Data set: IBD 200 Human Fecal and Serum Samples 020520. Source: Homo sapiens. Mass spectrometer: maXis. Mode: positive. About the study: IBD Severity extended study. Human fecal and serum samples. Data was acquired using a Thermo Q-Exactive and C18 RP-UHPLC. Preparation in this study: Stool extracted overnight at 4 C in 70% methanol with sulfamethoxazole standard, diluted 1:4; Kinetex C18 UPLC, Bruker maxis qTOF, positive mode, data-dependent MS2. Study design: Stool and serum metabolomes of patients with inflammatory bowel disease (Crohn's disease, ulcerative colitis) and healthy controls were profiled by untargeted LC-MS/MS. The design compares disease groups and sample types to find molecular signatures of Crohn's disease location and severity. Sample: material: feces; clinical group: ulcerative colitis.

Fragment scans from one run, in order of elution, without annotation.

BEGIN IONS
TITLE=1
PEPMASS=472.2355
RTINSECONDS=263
180.100 100
303.165 20
336.889 7
345.138 6
347.153 18
470.319 5
END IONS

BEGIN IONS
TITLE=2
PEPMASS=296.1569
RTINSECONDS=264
81.057 7
83.083 9
84.088 5
96.081 13
106.063 4
110.058 34
120.079 4
124.073 100
125.082 36
126.089 9
136.077 11
155.074 3
164.068 27
165.075 5
166.088 4
180.102 10
209.110 4
211.121 13
212.124 7
213.137 3
214.920 9
218.047 6
220.118 3
224.125 3
225.138 13
226.138 4
239.158 4
269.125 6
271.140 11
272.142 4
283.142 13
284.149 8
285.159 28
286.160 12
END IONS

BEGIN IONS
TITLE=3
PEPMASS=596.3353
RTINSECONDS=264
271.142 1
343.163 43
344.170 100
345.172 35
346.174 5
467.238 1
468.247 22
469.254 19
470.257 6
471.264 1
593.331 35
594.335 14
END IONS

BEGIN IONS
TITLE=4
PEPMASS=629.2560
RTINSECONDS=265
343.164 37
344.166 14
365.137 6
377.142 6
381.109 27
382.120 8
383.145 9
399.120 38
400.129 17
401.138 16
402.131 7
462.206 16
466.231 8
499.603 5
505.187 14
506.195 100
507.196 34
524.202 10
525.207 8
548.263 8
591.314 17
592.325 7
613.294 6
622.024 14
629.265 91
END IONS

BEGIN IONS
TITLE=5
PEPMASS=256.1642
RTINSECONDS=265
128.062 1
141.067 1
151.050 2
152.059 53
153.063 6
165.067 47
166.074 23
167.083 100
168.086 15
END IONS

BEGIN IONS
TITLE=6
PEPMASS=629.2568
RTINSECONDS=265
284.148 5
303.183 5
343.164 21
344.164 6
360.147 5
365.151 8
381.112 17
382.111 8
399.120 38
400.123 18
401.139 7
402.132 5
468.234 5
480.215 8
499.202 7
505.189 17
506.197 86
507.200 37
508.213 10
524.202 21
525.211 13
540.038 5
591.318 16
592.321 5
593.319 6
622.023 21
629.261 100
END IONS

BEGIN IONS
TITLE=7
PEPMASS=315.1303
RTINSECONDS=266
81.066 5
96.078 8
110.058 20
124.074 70
125.081 100
126.089 60
127.089 7
209.071 8
249.158 5
254.072 6
255.105 9
255.179 4
262.097 6
262.955 4
296.105 4
309.091 4
END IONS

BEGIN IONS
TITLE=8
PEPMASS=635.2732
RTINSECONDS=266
343.166 20
345.145 46
365.151 9
366.151 9
387.128 100
388.135 29
389.141 29
403.117 5
421.109 5
468.230 12
506.189 6
511.213 6
512.213 60
513.209 21
514.208 6
591.314 19
615.275 7
617.322 5
632.273 8
635.281 41
END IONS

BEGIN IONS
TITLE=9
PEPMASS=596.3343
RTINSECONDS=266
271.141 1
343.164 46
344.170 100
345.172 45
346.176 7
467.237 1
468.246 15
469.254 15
470.263 14
471.266 3
593.330 21
594.333 7
END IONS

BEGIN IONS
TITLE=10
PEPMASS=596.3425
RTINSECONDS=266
271.141 1
343.164 44
344.170 100
345.172 45
346.176 6
467.236 2
468.246 15
469.254 14
470.263 17
471.266 4
593.329 24
594.334 8
596.351 3
END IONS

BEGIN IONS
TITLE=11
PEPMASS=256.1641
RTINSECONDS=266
84.959 3
105.029 2
141.068 3
151.052 3
152.060 50
153.065 5
158.928 2
164.063 3
165.068 58
166.075 31
167.083 100
168.086 18
169.062 3
230.926 2
END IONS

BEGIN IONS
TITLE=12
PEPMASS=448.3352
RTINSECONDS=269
100.074 4
128.069 33
129.072 3
140.105 3
145.099 1
147.115 1
156.100 3
159.115 1
161.130 6
255.210 4
273.220 5
274.222 1
412.320 1
430.330 100
431.334 33
432.336 4
END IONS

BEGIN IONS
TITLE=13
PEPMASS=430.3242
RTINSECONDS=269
81.033 2
82.064 2
93.064 2
98.060 1
100.073 5
105.068 1
108.080 1
109.096 2
121.063 1
121.100 3
124.071 1
128.069 33
129.071 4
130.998 1
134.104 1
135.115 1
140.105 6
145.103 1
147.114 5
149.131 2
159.113 2
161.132 9
162.135 4
173.132 1
178.125 1
189.160 1
199.146 2
213.155 1
253.193 1
255.209 6
256.215 2
273.217 8
274.228 2
414.360 1
430.329 100
END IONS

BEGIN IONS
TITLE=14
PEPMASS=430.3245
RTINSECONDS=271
79.052 4
96.042 3
100.075 3
121.099 3
128.068 44
135.117 3
140.106 3
148.112 3
156.097 7
161.129 9
165.089 3
180.101 4
255.209 7
273.218 7
291.046 3
343.171 3
430.330 100
END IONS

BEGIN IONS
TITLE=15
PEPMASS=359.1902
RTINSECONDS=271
107.083 7
108.084 3
120.080 4
124.075 8
133.085 9
146.095 14
148.110 5
160.109 10
162.125 5
174.090 38
175.094 7
176.103 6
188.102 6
192.101 20
206.116 19
219.093 4
234.109 100
235.113 16
323.142 5
END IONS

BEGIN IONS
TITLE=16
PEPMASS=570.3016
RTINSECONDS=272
121.064 9
135.080 6
161.093 5
161.131 15
165.089 8
255.208 26
256.210 6
273.218 10
353.178 44
354.177 11
365.279 9
366.288 5
383.297 8
394.310 35
395.311 10
412.321 86
413.322 30
414.320 4
430.331 41
431.336 8
454.330 12
455.333 4
463.251 24
464.260 9
465.250 4
472.343 18
473.345 5
490.349 10
492.275 26
493.276 9
510.288 100
511.288 35
512.287 8
552.300 8
553.296 6
570.309 57
END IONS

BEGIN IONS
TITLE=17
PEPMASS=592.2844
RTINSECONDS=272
120.955 9
161.094 4
161.132 4
165.086 4
182.114 3
196.129 4
255.207 16
256.213 7
277.193 6
343.164 67
344.169 14
375.159 13
376.164 6
387.266 4
394.308 5
405.277 4
412.322 4
416.291 7
417.268 3
434.303 12
464.214 4
465.227 3
466.233 4
467.241 5
468.251 4
485.236 22
486.240 10
514.257 19
515.260 8
516.259 4
532.271 100
533.272 20
534.271 6
574.282 13
575.278 4
592.290 40
END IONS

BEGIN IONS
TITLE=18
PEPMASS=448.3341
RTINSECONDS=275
81.032 3
81.068 2
95.083 3
100.073 4
105.067 2
109.099 4
128.068 30
129.069 3
140.104 3
145.100 7
147.112 4
148.118 2
156.100 3
158.116 3
161.131 3
185.129 4
189.165 4
197.130 3
199.148 4
201.164 4
211.147 3
213.161 8
215.177 3
255.211 9
273.221 5
307.241 3
335.232 2
353.239 3
365.282 12
366.288 5
388.282 6
393.274 3
428.314 8
430.330 100
431.338 31
432.342 6
END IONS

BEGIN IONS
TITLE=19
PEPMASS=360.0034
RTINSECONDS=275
174.088 10
188.105 3
192.099 12
206.115 5
207.121 3
234.110 100
235.114 27
END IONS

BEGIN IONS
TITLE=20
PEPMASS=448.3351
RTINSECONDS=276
100.071 5
121.100 5
128.069 30
140.108 4
147.115 5
161.133 12
187.148 4
197.126 5
199.153 5
254.071 5
255.211 10
273.219 8
279.015 5
335.246 5
365.281 10
428.318 39
429.320 20
430.330 100
431.334 49
432.335 13
END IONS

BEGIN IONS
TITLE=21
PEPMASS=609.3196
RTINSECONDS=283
81.069 2
124.073 8
179.090 3
180.100 100
181.105 12
182.078 3
182.109 3
303.169 57
304.171 13
305.174 2
317.148 2
318.153 2
347.176 2
355.269 2
445.235 2
449.307 2
452.237 2
463.242 2
470.200 2
484.246 9
485.241 2
509.174 2
525.194 3
543.183 2
565.296 2
END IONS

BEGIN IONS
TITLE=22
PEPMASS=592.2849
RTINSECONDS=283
120.955 7
149.093 5
165.091 5
173.134 5
178.123 4
180.099 5
182.112 4
196.130 4
215.183 5
255.207 35
256.209 10
342.412 4
343.163 42
344.170 13
375.157 6
387.268 7
388.269 6
394.308 6
405.276 6
407.257 6
412.314 11
413.325 7
416.293 10
434.301 26
435.306 7
436.325 4
476.313 7
485.230 31
486.234 9
514.252 13
515.258 10
532.225 5
532.269 100
533.265 24
534.274 11
574.281 18
END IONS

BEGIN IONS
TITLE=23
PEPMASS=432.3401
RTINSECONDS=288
84.079 5
109.097 3
112.075 26
113.078 4
124.112 5
140.106 5
147.119 3
161.131 8
173.130 5
191.141 3
255.209 9
273.219 7
343.232 3
414.335 100
415.338 35
416.346 5
END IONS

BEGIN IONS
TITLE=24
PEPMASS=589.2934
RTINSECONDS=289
89.057 1
299.136 11
300.135 3
301.151 6
302.154 3
314.161 2
333.185 3
334.185 2
343.164 7
344.170 2
346.187 11
347.193 3
348.204 17
349.208 6
377.245 1
392.196 13
393.198 3
404.197 2
405.203 5
406.212 18
407.216 6
408.220 2
412.317 1
421.236 17
422.238 5
434.301 2
447.215 6
462.198 4
463.200 2
464.217 100
465.224 75
466.231 58
467.239 14
468.235 2
571.285 2
589.301 19
END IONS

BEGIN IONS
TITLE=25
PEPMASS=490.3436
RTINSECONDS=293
93.067 5
100.075 5
121.063 5
133.100 4
135.079 5
147.113 5
159.113 5
160.111 4
161.091 7
161.132 23
162.129 5
165.087 15
201.151 4
215.174 4
255.208 24
273.219 48
274.219 14
275.230 5
357.276 4
371.146 4
383.292 44
384.297 12
394.320 4
401.305 6
412.318 43
413.320 16
415.281 5
430.331 100
431.330 20
432.338 7
445.221 7
464.236 7
472.339 14
473.339 6
481.244 13
490.350 36
END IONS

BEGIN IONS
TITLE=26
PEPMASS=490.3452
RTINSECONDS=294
70.064 3
95.084 3
107.086 3
121.063 7
121.100 3
133.099 3
135.079 3
145.100 3
147.080 3
147.113 4
159.114 5
161.094 7
161.130 24
162.133 4
164.107 3
165.089 8
173.130 4
178.119 7
179.105 4
215.176 3
255.209 23
256.212 3
273.219 67
274.222 14
383.293 35
384.297 10
401.303 3
412.319 37
413.320 10
430.330 100
431.333 32
432.338 4
447.236 3
472.340 16
473.348 5
490.351 31
END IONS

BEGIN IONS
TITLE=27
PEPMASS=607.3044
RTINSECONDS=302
106.063 1
108.076 1
120.080 1
124.076 1
148.074 36
149.080 1
150.091 2
164.919 1
166.084 100
167.088 9
168.098 4
180.099 6
231.144 3
273.158 23
274.165 4
275.133 2
275.172 2
287.137 2
291.167 33
292.172 6
293.182 4
301.151 3
302.152 1
303.170 3
304.177 1
305.146 6
343.159 1
357.143 4
358.146 2
436.218 1
447.248 1
464.222 2
482.227 7
483.223 2
509.173 1
END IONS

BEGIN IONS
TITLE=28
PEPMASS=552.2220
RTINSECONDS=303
95.086 6
107.084 6
109.100 8
118.064 8
120.078 12
135.116 10
153.125 10
164.070 6
182.079 17
182.152 39
183.155 7
210.145 19
221.087 6
243.211 7
317.139 7
319.160 6
395.223 72
396.226 15
411.218 9
413.235 100
414.241 19
415.106 10
415.242 6
429.226 9
431.247 31
432.246 8
447.242 21
475.193 10
493.189 94
494.186 12
511.203 47
512.208 21
513.207 9
527.198 9
549.398 11
550.326 6
END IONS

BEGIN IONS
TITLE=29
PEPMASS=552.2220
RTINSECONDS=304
95.083 5
107.085 5
120.079 3
135.116 11
136.918 5
147.116 5
149.133 3
164.068 6
182.152 21
186.053 3
215.178 4
221.082 3
243.206 4
244.212 4
272.994 3
395.223 58
396.226 17
397.232 3
398.239 3
411.219 7
412.221 5
413.235 100
414.239 28
415.240 3
431.246 33
432.248 8
436.256 4
447.242 8
475.187 6
493.192 62
494.196 17
495.192 4
511.202 52
512.205 14
513.199 4
549.353 3
END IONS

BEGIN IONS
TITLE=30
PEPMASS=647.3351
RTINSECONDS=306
228.965 2
234.110 11
246.971 2
273.153 2
325.156 7
326.160 3
339.167 4
354.191 3
355.165 9
357.174 3
357.281 4
359.185 3
380.173 3
381.186 7
382.180 2
383.186 4
397.173 45
398.184 23
399.192 32
400.200 7
414.181 2
452.250 3
463.236 3
480.245 2
504.237 2
505.250 3
507.247 2
522.261 100
523.262 34
524.271 13
525.274 6
526.273 2
644.008 3
647.340 18
END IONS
